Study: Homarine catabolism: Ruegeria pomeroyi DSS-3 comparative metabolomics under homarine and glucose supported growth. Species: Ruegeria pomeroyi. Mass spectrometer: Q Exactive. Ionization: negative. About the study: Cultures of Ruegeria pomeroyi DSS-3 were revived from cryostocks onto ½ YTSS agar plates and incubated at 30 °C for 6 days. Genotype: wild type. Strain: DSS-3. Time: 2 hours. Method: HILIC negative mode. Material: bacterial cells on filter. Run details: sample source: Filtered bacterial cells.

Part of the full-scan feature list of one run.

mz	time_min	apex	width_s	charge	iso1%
92.032	19.48	4.2e4	17	-	-
81.045	19.50	4.3e5	5	-	-
115.005	19.50	3.8e4	25	-	-
61.017	19.51	1.6e5	8	-	-
61.008	19.51	5.6e4	7	-	-
151.062	19.51	4.9e4	7	-	-
200.094	19.51	4.7e4	26	-	-
142.040	19.53	4.6e4	28	-	-
159.030	19.53	4.0e4	23	-	-
61.020	19.53	4.0e4	8	-	-
61.009	19.55	7.8e4	12	-	-
176.046	19.55	4.4e4	12	-	-
135.019	19.55	4.3e4	12	-	-
197.957	19.55	4.3e4	39	-	-
122.035	19.56	3.8e5	21	-	-
131.035	19.56	3.0e5	93	-	-
118.040	19.56	2.8e5	84	-	-
133.051	19.56	2.3e5	46	-	-
137.035	19.56	1.2e5	73	-	-
158.046	19.56	6.3e4	15	-	-
76.003	19.56	5.8e4	17	-	-
135.067	19.56	5.0e4	8	-	-
257.925	19.56	4.9e4	10	-	-
200.057	19.56	4.6e4	12	-	-
237.124	19.56	4.6e4	28	-	-
239.105	19.56	4.3e4	7	-	-
228.070	19.56	4.0e4	20	-	-
72.992	19.58	4.6e4	18	-	-
77.968	19.58	3.7e4	13	-	-
298.914	19.60	9.6e4	99	-	-
180.077	19.61	4.1e4	12	-	-
89.023	19.63	5.3e4	204	-	-
82.960	19.63	4.4e4	19	-	-
128.034	19.64	1.8e5	92	-	-
162.078	19.64	4.3e4	32	-	-
115.029	19.64	4.1e4	28	-	-
112.984	19.66	3.1e5	82	-	-
116.034	19.66	5.4e4	32	-	-
92.049	19.69	8.8e4	31	-	-
156.996	19.71	3.7e4	36	-	-
